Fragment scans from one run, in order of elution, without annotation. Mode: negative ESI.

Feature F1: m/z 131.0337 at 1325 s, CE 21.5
{85.0641, 27}, {87.0436, 55}, {99.9244, 59}, {113.9248, 100}, {131.0335, 30}

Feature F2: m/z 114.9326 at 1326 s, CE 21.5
{68.9942, 44}, {90.9272, 3}, {97.9296, 10}, {99.9243, 47}, {114.9327, 100}

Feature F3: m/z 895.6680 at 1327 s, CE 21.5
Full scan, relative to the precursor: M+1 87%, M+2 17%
{103.0892, 79}, {116.8909, 77}, {123.8518, 88}, {364.3295, 93}, {442.0248, 96}, {547.5656, 100}

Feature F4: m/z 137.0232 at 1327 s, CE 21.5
{50.0627, 14}, {70.9494, 13}, {93.0332, 100}, {93.0441, 46}, {137.0229, 80}

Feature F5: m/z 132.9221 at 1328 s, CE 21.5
{100.9321, 5}, {115.9193, 100}, {116.9194, 4}, {132.9222, 22}

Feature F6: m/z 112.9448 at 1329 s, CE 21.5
{68.9942, 100}

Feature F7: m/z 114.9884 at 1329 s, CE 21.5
{68.9942, 45}, {97.9299, 14}, {99.9242, 100}, {108.0815, 3}

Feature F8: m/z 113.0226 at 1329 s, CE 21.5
{68.9942, 100}

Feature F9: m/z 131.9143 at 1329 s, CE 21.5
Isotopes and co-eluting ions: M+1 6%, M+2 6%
{99.9242, 11}, {100.9321, 6}, {115.9193, 100}

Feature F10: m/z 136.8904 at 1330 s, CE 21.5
{71.0341, 14}, {71.0385, 8}, {74.9677, 3}, {93.0333, 19}, {93.0443, 17}, {134.9104, 4}, {136.8904, 100}

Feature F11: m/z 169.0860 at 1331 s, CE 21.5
{71.0485, 11}, {78.9657, 5}, {93.9028, 5}, {97.0649, 5}, {125.0957, 100}, {127.8580, 6}, {169.0860, 39}

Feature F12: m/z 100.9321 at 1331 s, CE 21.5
{99.8934, 1}, {99.9243, 36}, {100.9018, 1}, {100.9245, 40}, {100.9321, 100}, {100.9443, 18}

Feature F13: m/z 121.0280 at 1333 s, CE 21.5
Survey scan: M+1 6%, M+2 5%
{53.6314, 2}, {70.3313, 20}, {79.4735, 2}, {94.0284, 3}, {95.8349, 2}, {121.0281, 100}

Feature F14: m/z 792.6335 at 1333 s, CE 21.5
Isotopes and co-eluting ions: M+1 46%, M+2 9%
{68.9942, 11}, {112.9841, 100}

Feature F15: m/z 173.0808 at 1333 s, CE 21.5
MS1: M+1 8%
{99.9242, 12}, {102.0986, 5}, {111.0800, 70}, {115.9192, 16}, {116.9268, 17}, {129.8785, 7}, {141.8719, 5}, {145.0855, 9}, {173.0808, 100}

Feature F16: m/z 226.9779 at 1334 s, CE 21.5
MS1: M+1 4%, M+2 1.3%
{68.9942, 7}, {70.9292, 2}, {112.9841, 100}

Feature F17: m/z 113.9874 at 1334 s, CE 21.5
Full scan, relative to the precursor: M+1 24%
{57.0327, 4}, {59.0487, 5}, {68.9942, 99}, {69.9975, 100}, {97.9297, 11}, {113.9874, 19}

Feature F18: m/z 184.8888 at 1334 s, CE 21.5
{140.8986, 70}, {141.0907, 57}, {154.0846, 8}, {156.8935, 100}, {184.8891, 22}

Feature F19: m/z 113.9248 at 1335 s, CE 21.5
{59.0486, 4}, {67.1004, 3}, {68.9942, 96}, {69.9975, 92}, {97.9298, 11}, {113.9248, 100}

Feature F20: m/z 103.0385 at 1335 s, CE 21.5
{57.0331, 100}, {59.0488, 13}, {83.9685, 12}, {100.9244, 25}, {103.0384, 33}

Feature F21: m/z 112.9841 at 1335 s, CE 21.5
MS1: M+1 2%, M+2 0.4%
{68.9942, 100}, {112.9842, 11}

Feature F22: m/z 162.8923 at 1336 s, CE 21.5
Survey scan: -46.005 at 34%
{118.9909, 8}, {162.8924, 100}

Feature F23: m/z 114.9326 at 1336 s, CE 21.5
{68.9942, 41}, {97.9299, 7}, {99.9243, 59}, {114.9326, 100}

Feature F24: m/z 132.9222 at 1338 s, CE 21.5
{100.9321, 6}, {115.9193, 100}, {116.9194, 3}, {132.9222, 20}

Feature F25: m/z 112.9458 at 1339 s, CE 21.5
{68.9942, 100}

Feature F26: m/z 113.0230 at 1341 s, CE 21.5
{68.9942, 100}

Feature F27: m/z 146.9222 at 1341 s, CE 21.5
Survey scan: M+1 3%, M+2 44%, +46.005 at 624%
{50.0422, 28}, {53.7332, 30}, {53.8688, 36}, {90.9321, 61}, {97.2656, 100}, {98.2898, 28}, {143.6806, 28}

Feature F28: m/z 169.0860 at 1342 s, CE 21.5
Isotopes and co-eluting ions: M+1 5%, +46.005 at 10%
{71.0485, 7}, {125.0958, 100}, {141.0906, 8}, {142.8184, 6}, {169.0866, 35}

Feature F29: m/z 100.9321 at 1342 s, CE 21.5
{60.9631, 7}, {100.9320, 100}

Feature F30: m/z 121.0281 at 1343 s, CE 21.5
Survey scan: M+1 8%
{55.5852, 4}, {62.3650, 4}, {63.8537, 5}, {70.7971, 31}, {74.2430, 4}, {117.8488, 5}, {121.0281, 100}

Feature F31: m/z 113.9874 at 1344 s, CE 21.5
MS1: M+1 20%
{68.9942, 100}, {69.9975, 67}, {113.9875, 18}

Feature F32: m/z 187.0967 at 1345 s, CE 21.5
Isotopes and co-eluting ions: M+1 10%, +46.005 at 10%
{71.0044, 3}, {125.0957, 47}, {159.8925, 5}, {187.0967, 100}

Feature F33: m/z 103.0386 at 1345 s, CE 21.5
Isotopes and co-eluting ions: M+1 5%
{50.1289, 13}, {57.0330, 100}, {59.0487, 18}, {71.2160, 49}, {103.0384, 30}

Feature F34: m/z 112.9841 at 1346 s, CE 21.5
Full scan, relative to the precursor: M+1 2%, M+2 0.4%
{68.9942, 100}, {112.9842, 10}

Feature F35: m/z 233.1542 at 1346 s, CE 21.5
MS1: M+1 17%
{64.8906, 1}, {70.6411, 11}, {80.6348, 2}, {82.8298, 1}, {83.4949, 1}, {115.4991, 2}, {233.1542, 100}

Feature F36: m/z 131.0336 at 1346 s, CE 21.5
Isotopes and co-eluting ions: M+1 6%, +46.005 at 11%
{85.0643, 41}, {87.0436, 100}, {131.0338, 48}

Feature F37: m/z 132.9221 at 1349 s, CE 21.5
{67.9000, 4}, {100.9321, 5}, {115.9193, 100}, {132.9223, 23}

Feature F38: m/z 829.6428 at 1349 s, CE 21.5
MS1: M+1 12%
{71.1035, 32}, {279.2331, 60}, {280.2361, 61}, {281.2400, 51}, {282.2401, 11}, {367.3569, 12}, {368.3615, 16}, {369.3638, 7}, {566.4039, 8}, {829.6410, 100}

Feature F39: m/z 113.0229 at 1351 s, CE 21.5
{68.9942, 100}

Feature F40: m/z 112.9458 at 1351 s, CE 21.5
{68.9942, 100}

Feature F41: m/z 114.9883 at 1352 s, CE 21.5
{68.9941, 100}, {97.9303, 12}, {99.9242, 69}, {114.9882, 15}

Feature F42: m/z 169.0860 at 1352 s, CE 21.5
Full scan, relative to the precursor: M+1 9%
{60.0644, 5}, {125.0594, 8}, {125.0958, 100}, {169.0854, 34}

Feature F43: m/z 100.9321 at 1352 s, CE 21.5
{99.9242, 33}, {100.9243, 45}, {100.9319, 100}, {100.9438, 17}, {100.9659, 4}

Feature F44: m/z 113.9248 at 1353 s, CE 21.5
{59.0484, 4}, {68.9942, 100}, {69.9975, 85}, {97.9297, 7}, {113.9248, 33}

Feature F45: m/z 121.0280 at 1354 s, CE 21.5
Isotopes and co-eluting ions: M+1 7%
{56.1830, 3}, {70.7969, 17}, {79.9557, 3}, {94.0282, 3}, {97.6038, 3}, {121.0281, 100}

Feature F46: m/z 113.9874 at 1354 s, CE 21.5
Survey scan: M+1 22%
{57.0330, 3}, {59.0485, 5}, {68.0895, 3}, {68.9942, 100}, {69.9975, 95}, {70.9215, 12}, {70.9259, 6}, {70.9290, 3}, {97.9296, 3}, {113.9874, 17}

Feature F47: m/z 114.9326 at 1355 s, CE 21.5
{68.9941, 68}, {97.9298, 8}, {99.9244, 60}, {114.9326, 100}

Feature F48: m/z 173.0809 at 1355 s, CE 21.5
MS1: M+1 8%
{59.0121, 6}, {77.0904, 5}, {111.0800, 52}, {115.9189, 5}, {116.9266, 8}, {125.0260, 7}, {127.1121, 6}, {173.0808, 100}

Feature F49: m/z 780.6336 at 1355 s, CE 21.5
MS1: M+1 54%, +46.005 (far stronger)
{68.9943, 9}, {71.0354, 10}, {112.9841, 100}

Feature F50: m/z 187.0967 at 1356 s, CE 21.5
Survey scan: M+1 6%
{113.9247, 3}, {125.0957, 39}, {126.0991, 3}, {142.8962, 6}, {143.8968, 6}, {158.8922, 6}, {159.8926, 20}, {180.1148, 2}, {187.0966, 100}

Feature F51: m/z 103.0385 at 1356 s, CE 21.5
{57.0330, 69}, {59.0485, 20}, {69.9508, 100}, {100.9246, 15}, {103.0388, 24}

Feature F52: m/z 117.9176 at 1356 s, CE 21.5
{70.0263, 29}, {99.9243, 100}, {100.9245, 15}, {101.9225, 4}, {117.9178, 31}

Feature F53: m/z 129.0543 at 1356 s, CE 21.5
{65.6807, 14}, {66.6531, 14}, {70.2439, 31}, {70.2480, 100}, {74.5265, 14}, {77.3719, 15}, {84.2790, 13}, {85.0281, 54}, {129.0544, 24}

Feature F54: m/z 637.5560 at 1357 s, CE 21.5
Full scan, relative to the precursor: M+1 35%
{87.9235, 4}, {132.9763, 4}, {271.3131, 4}, {283.3466, 5}, {367.0788, 4}, {468.9370, 5}, {593.5678, 9}, {620.0132, 5}, {637.5560, 100}

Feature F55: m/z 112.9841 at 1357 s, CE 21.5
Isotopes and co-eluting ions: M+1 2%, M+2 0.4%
{68.9942, 100}, {112.9841, 10}

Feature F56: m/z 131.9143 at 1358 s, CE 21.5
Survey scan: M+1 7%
{71.0664, 11}, {99.9241, 9}, {100.9319, 7}, {115.9192, 100}

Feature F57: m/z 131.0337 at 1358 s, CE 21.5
{85.0643, 26}, {87.0437, 58}, {99.9241, 53}, {113.9247, 100}, {125.1477, 12}, {131.0335, 23}

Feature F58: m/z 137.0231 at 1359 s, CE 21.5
{93.0331, 89}, {93.0442, 42}, {137.0230, 100}

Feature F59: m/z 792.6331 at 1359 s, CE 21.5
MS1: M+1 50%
{68.9942, 12}, {71.0014, 6}, {112.9841, 100}

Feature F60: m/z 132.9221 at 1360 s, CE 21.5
{100.9320, 6}, {115.9192, 100}, {116.9194, 4}, {132.9220, 21}

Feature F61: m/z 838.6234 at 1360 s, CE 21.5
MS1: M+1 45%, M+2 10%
{100.9320, 18}, {115.9193, 45}, {158.9742, 100}

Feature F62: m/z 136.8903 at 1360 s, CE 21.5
{88.9863, 4}, {93.0329, 13}, {93.0442, 13}, {136.8904, 100}

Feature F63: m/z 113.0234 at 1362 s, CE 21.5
{68.9942, 100}

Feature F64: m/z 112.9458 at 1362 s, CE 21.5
{68.9942, 100}

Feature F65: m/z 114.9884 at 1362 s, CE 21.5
{68.9942, 47}, {97.9299, 15}, {99.9243, 100}

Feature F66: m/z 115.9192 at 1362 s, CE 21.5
{99.9242, 11}, {115.9192, 100}

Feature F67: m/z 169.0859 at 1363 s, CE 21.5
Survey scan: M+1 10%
{64.9515, 5}, {71.0485, 11}, {85.8811, 6}, {100.0210, 5}, {125.0589, 7}, {125.0957, 100}, {159.2077, 5}, {169.0858, 33}

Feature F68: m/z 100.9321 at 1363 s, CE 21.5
{99.9243, 36}, {100.9024, 1}, {100.9245, 41}, {100.9321, 100}, {100.9443, 18}, {100.9647, 1}

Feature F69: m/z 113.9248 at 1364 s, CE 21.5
{57.0328, 3}, {59.0486, 3}, {68.9942, 98}, {69.9975, 94}, {97.9299, 9}, {104.9822, 2}, {113.9248, 100}

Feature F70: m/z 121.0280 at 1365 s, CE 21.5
{57.3516, 2}, {70.8367, 16}, {91.3333, 2}, {94.0283, 3}, {121.0280, 100}

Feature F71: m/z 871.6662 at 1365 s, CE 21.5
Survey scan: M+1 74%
{183.8737, 78}, {196.8952, 77}, {516.8231, 85}, {563.7444, 100}, {694.9966, 84}, {719.0029, 91}

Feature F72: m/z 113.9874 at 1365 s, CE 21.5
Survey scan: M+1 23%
{55.0561, 2}, {57.0330, 3}, {68.9942, 100}, {69.9975, 98}, {70.9050, 4}, {70.9093, 10}, {97.9298, 12}, {113.9876, 22}

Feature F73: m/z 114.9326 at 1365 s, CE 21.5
{68.9942, 26}, {97.9297, 8}, {99.9242, 51}, {114.9326, 100}

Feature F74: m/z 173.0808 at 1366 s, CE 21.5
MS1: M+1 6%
{99.9242, 11}, {111.0803, 58}, {111.0875, 8}, {115.9195, 8}, {116.9268, 19}, {129.0909, 6}, {129.8782, 12}, {156.1063, 5}, {165.9375, 5}, {173.0807, 100}

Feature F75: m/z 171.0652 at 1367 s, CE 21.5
{51.9851, 14}, {127.0750, 100}, {171.0646, 39}

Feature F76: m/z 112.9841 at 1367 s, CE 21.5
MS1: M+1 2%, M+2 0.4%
{68.9942, 100}, {112.9841, 10}

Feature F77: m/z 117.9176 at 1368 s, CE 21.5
{99.9242, 100}, {100.9244, 17}, {101.9226, 4}, {117.9176, 37}

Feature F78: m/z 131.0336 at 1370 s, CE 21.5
{60.8911, 8}, {85.0642, 12}, {87.0436, 36}, {98.9375, 9}, {99.9240, 41}, {113.9248, 100}, {131.0335, 13}

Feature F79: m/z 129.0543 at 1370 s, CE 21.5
{71.2112, 53}, {71.2150, 100}, {85.0278, 90}, {102.7531, 29}, {121.7867, 33}, {129.0538, 32}

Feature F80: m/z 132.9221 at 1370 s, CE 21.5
{100.9320, 5}, {115.9192, 100}, {116.9195, 4}, {132.9220, 20}

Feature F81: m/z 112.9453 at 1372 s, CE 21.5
{68.9942, 100}

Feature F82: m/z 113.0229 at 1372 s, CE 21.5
{68.9942, 100}

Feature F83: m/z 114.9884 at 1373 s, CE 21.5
{60.0292, 2}, {68.9942, 39}, {70.0901, 2}, {71.0508, 15}, {89.0532, 3}, {97.9298, 11}, {99.9242, 100}, {114.9884, 4}

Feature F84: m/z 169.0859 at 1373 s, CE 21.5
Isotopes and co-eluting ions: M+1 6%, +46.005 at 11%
{68.0898, 5}, {71.0485, 6}, {82.0963, 6}, {125.0957, 100}, {169.0860, 36}

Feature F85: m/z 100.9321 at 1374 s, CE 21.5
{99.9242, 35}, {100.9245, 37}, {100.9321, 100}, {100.9442, 18}

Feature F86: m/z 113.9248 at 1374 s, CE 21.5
{59.0487, 4}, {68.9942, 89}, {69.9976, 80}, {97.9298, 10}, {113.9248, 100}

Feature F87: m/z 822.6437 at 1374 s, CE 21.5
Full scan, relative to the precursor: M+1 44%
{68.9941, 10}, {112.9841, 100}

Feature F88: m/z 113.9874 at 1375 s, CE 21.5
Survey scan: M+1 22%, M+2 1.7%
{59.0486, 4}, {68.9942, 100}, {69.9975, 88}, {97.9296, 15}, {98.9971, 2}, {113.9876, 18}

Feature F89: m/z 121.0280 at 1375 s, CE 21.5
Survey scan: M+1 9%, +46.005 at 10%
{67.7246, 3}, {71.2050, 4}, {71.2125, 12}, {71.2163, 7}, {75.8271, 3}, {94.7376, 3}, {106.0196, 3}, {119.2885, 3}, {121.0280, 100}

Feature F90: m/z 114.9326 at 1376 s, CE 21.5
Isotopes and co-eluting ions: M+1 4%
{68.9942, 37}, {97.9297, 13}, {99.9243, 53}, {101.9961, 3}, {114.9327, 100}

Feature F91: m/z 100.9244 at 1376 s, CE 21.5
{99.9242, 31}, {100.8980, 1}, {100.9245, 42}, {100.9321, 100}, {100.9442, 17}

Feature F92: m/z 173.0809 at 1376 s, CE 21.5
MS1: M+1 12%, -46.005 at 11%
{59.0124, 12}, {99.9239, 10}, {111.0800, 64}, {115.9193, 11}, {116.9272, 14}, {129.0540, 6}, {129.8778, 19}, {156.8941, 8}, {166.0533, 6}, {173.0809, 100}

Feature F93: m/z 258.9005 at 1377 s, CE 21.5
{99.9245, 5}, {164.8876, 2}, {200.8580, 100}

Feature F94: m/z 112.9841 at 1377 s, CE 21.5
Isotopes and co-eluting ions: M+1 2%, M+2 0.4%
{68.9942, 100}, {112.9841, 9}

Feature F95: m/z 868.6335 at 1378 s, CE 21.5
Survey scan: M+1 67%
{82.0057, 2}, {100.9321, 17}, {115.9193, 37}, {158.9742, 100}, {279.2322, 9}, {293.8345, 3}, {330.9647, 3}, {381.3728, 4}, {488.7100, 3}, {714.8898, 3}

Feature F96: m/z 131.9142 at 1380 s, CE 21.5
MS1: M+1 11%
{69.0138, 24}, {69.0180, 40}, {99.9241, 10}, {100.9320, 5}, {115.9192, 100}

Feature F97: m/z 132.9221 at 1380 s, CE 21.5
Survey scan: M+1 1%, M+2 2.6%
{100.9321, 6}, {115.9193, 100}, {116.9200, 4}, {132.9220, 20}

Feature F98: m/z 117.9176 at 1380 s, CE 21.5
{99.9242, 100}, {100.9246, 16}, {101.9228, 4}, {109.1262, 3}, {117.9177, 33}

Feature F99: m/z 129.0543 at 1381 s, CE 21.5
{51.2601, 15}, {54.1083, 13}, {55.5209, 13}, {69.8857, 13}, {70.6723, 100}, {85.0279, 37}, {129.0543, 15}

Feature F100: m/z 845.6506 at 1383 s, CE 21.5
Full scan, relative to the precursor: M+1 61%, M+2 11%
{103.8825, 78}, {125.0649, 78}, {139.9788, 74}, {178.1175, 87}, {179.1009, 79}, {201.8499, 77}, {270.6986, 82}, {349.2386, 100}, {368.3360, 75}, {555.7676, 94}

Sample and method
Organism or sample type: Solanum lycopersicum
Acquired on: Thermo Q Exactive Plus Orbitrap
Sample: extract: isopropanol/chloroform/methanol lipid extraction; material: roots; treatment: hypoxia (48 h waterlogging); strain: Moneymaker; method: C30 reversed phase, negative mode; chromatography: Reversed phase; Thermo Accucore C30 (150 x 2.1mm,2.6um)
Title: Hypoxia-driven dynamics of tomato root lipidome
